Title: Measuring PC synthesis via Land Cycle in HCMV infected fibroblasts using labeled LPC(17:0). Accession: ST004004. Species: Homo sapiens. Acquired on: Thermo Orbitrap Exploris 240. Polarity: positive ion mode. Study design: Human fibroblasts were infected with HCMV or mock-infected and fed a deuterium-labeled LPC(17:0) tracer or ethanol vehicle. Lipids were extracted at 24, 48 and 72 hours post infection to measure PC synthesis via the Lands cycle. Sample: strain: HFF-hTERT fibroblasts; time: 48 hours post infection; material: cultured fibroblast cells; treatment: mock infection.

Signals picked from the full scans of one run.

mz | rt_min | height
947.7272 | 11.99 | 8.6e4
521.3665 | 11.99 | 6.6e4
787.6032 | 11.99 | 6.0e4
911.7874 | 11.99 | 5.8e4
704.6335 | 11.99 | 5.5e4
420.2188 | 11.99 | 5.4e4
635.4645 | 11.99 | 5.3e4
482.4284 | 11.99 | 4.9e4
929.7551 | 12.01 | 3.1e5
967.8504 | 12.01 | 9.0e4
998.8154 | 12.01 | 5.7e4
764.6390 | 12.01 | 4.9e4
1008.8939 | 12.02 | 6.4e5
1646.4477 | 12.02 | 1.2e5
945.7297 | 12.02 | 8.5e4
341.3050 | 12.02 | 5.4e4
1309.1618 | 12.04 | 9.4e4
527.3196 | 12.04 | 7.5e4
786.7114 | 12.05 | 2.2e5
738.5659 | 12.05 | 1.4e5
724.6961 | 12.05 | 1.3e5
696.6647 | 12.05 | 1.1e5
676.5524 | 12.05 | 7.8e4
927.8104 | 12.06 | 3.9e5
1296.1583 | 12.06 | 1.3e5
973.7431 | 12.06 | 7.2e4
493.2583 | 12.06 | 6.5e4
415.2114 | 12.06 | 6.4e4
915.8187 | 12.06 | 6.1e4
546.3595 | 12.06 | 5.4e4
402.2082 | 12.06 | 5.0e4
942.8470 | 12.08 | 6.5e5
921.7292 | 12.08 | 5.3e5
306.2766 | 12.08 | 1.4e5
1334.1735 | 12.08 | 9.0e4
798.7114 | 12.08 | 9.0e4
769.6595 | 12.08 | 7.6e4
579.4017 | 12.08 | 7.2e4
490.3890 | 12.08 | 6.2e4
559.4932 | 12.08 | 5.6e4
867.7397 | 12.09 | 3.1e5
763.5780 | 12.09 | 2.0e5
812.7271 | 12.09 | 1.6e5
784.6956 | 12.09 | 1.3e5
785.6991 | 12.09 | 1.1e5
514.3948 | 12.09 | 9.6e4
937.8030 | 12.09 | 8.2e4
685.4350 | 12.09 | 7.5e4
883.7138 | 12.09 | 7.4e4
766.5796 | 12.09 | 7.3e4
936.7997 | 12.09 | 6.6e4
603.5345 | 12.09 | 6.5e4
1020.8945 | 12.09 | 6.1e4
1034.9096 | 12.10 | 1.8e5
974.8157 | 12.10 | 1.3e5
952.8218 | 12.10 | 1.1e5
569.3664 | 12.10 | 8.8e4
955.7714 | 12.10 | 8.6e4
380.3523 | 12.10 | 6.7e4
990.7331 | 12.10 | 6.2e4
349.2947 | 12.10 | 5.6e4
974.7461 | 12.10 | 5.5e4
1058.9099 | 12.10 | 5.2e4
394.1780 | 12.10 | 5.0e4
866.8155 | 12.12 | 5.1e5
845.6982 | 12.12 | 2.6e5
880.8313 | 12.12 | 2.1e5
551.5031 | 12.12 | 1.7e5
531.2716 | 12.13 | 9.9e4
675.5527 | 12.13 | 8.8e4
665.3081 | 12.15 | 6.0e4
912.7999 | 12.16 | 1.2e5
704.6332 | 12.16 | 7.1e4
730.6490 | 12.16 | 6.5e4
997.8974 | 12.16 | 6.1e4
762.7113 | 12.17 | 5.5e5
713.5626 | 12.17 | 3.9e5
675.6064 | 12.17 | 2.3e5
748.6959 | 12.17 | 1.7e5
1373.1934 | 12.17 | 1.4e5
893.7552 | 12.17 | 1.2e5
258.2701 | 12.17 | 8.4e4
484.1553 | 12.17 | 6.6e4
871.7135 | 12.19 | 5.4e5
888.7999 | 12.19 | 5.3e5
734.6803 | 12.19 | 5.1e5
680.6332 | 12.19 | 4.3e5
685.5887 | 12.19 | 3.4e5
764.7279 | 12.19 | 2.5e5
1368.2375 | 12.19 | 1.5e5
774.7113 | 12.19 | 1.4e5
1530.3413 | 12.19 | 1.2e5
706.6494 | 12.19 | 9.7e4
906.8468 | 12.20 | 3.5e5
1480.3254 | 12.20 | 3.5e5
577.5187 | 12.20 | 2.3e5
1306.2221 | 12.20 | 1.5e5
938.8154 | 12.20 | 1.3e5
1310.1734 | 12.20 | 1.2e5
923.7313 | 12.20 | 1.1e5
940.7174 | 12.20 | 7.6e4
702.3993 | 12.20 | 7.1e4
684.6645 | 12.21 | 5.4e5
712.6959 | 12.21 | 5.0e5
1892.7899 | 12.21 | 4.7e5
663.5472 | 12.21 | 4.4e5
1351.2968 | 12.21 | 4.2e5
1288.1322 | 12.21 | 1.9e5
880.8467 | 12.21 | 1.8e5
669.6279 | 12.21 | 1.6e5
908.8785 | 12.21 | 1.2e5
626.2326 | 12.21 | 7.1e4
924.7995 | 12.23 | 6.5e5
1343.2346 | 12.23 | 3.1e5
1037.8497 | 12.23 | 1.4e5
715.5603 | 12.23 | 1.3e5
698.6802 | 12.23 | 1.2e5
574.3160 | 12.23 | 6.7e4
1348.1892 | 12.24 | 3.3e5
1923.7605 | 12.24 | 2.9e5
788.7267 | 12.24 | 2.5e5
739.5780 | 12.24 | 1.8e5
760.6956 | 12.24 | 1.7e5
1506.3411 | 12.24 | 1.6e5
982.8994 | 12.24 | 1.0e5
939.8189 | 12.24 | 9.3e4
602.4470 | 12.24 | 8.9e4
1000.8314 | 12.25 | 8.5e4
429.0886 | 12.25 | 7.3e4
423.2202 | 12.25 | 6.0e4
897.7292 | 12.27 | 4.4e5
1948.7729 | 12.27 | 2.3e5
419.3156 | 12.27 | 1.5e5
1721.4665 | 12.27 | 1.3e5
472.2174 | 12.27 | 7.1e4
1532.3564 | 12.28 | 3.0e5
1064.8686 | 12.28 | 1.6e5
949.7424 | 12.28 | 1.4e5
966.7334 | 12.28 | 1.1e5
950.8157 | 12.30 | 7.1e5
741.5760 | 12.30 | 6.5e5
758.5660 | 12.30 | 2.8e5
735.5590 | 12.30 | 2.4e5
259.2419 | 12.30 | 1.9e5
1392.1761 | 12.30 | 1.9e5
731.5472 | 12.30 | 1.7e5
279.0932 | 12.30 | 1.5e5
215.1793 | 12.30 | 1.4e5
732.5514 | 12.30 | 1.4e5
229.1950 | 12.30 | 1.2e5
355.0698 | 12.30 | 6.7e4
299.0615 | 12.30 | 6.5e4
484.2753 | 12.30 | 5.0e4
1340.1631 | 12.31 | 4.9e5
651.6069 | 12.31 | 3.7e5
243.2107 | 12.31 | 3.6e5
934.8945 | 12.31 | 2.6e5
273.2575 | 12.31 | 2.1e5
287.2732 | 12.31 | 2.0e5
803.5456 | 12.31 | 1.5e5
1058.9099 | 12.31 | 1.3e5
313.2888 | 12.31 | 1.3e5
386.3780 | 12.31 | 1.1e5
312.3260 | 12.31 | 8.1e4
787.6031 | 12.31 | 6.9e4
695.6438 | 12.32 | 7.0e5
1403.3281 | 12.32 | 5.6e5
724.6956 | 12.32 | 5.5e5
750.7114 | 12.32 | 4.3e5
906.8620 | 12.32 | 3.8e5
682.6490 | 12.32 | 3.8e5
1533.3604 | 12.32 | 3.6e5
257.2263 | 12.32 | 3.5e5
233.2263 | 12.32 | 1.7e5
201.1638 | 12.32 | 1.4e5
219.2107 | 12.32 | 1.2e5
724.6596 | 12.32 | 1.1e5
665.4602 | 12.32 | 1.0e5
789.6188 | 12.32 | 9.7e4
565.5664 | 12.32 | 9.5e4
245.2263 | 12.32 | 9.2e4
718.5303 | 12.32 | 9.1e4
371.3154 | 12.32 | 8.7e4
769.6729 | 12.32 | 7.9e4
217.1950 | 12.32 | 7.0e4
681.4830 | 12.32 | 6.6e4
922.8779 | 12.34 | 4.0e5
1357.2502 | 12.34 | 2.6e5
976.8313 | 12.34 | 2.1e5
1558.3734 | 12.34 | 2.0e5
1063.8652 | 12.34 | 2.0e5
996.8945 | 12.34 | 1.6e5
928.8435 | 12.34 | 1.4e5
1363.2091 | 12.34 | 1.4e5
663.6084 | 12.34 | 1.3e5
221.1172 | 12.34 | 9.3e4
228.9650 | 12.34 | 8.6e4
762.2164 | 12.34 | 7.7e4
700.2516 | 12.34 | 6.1e4
1010.9094 | 12.35 | 5.2e5
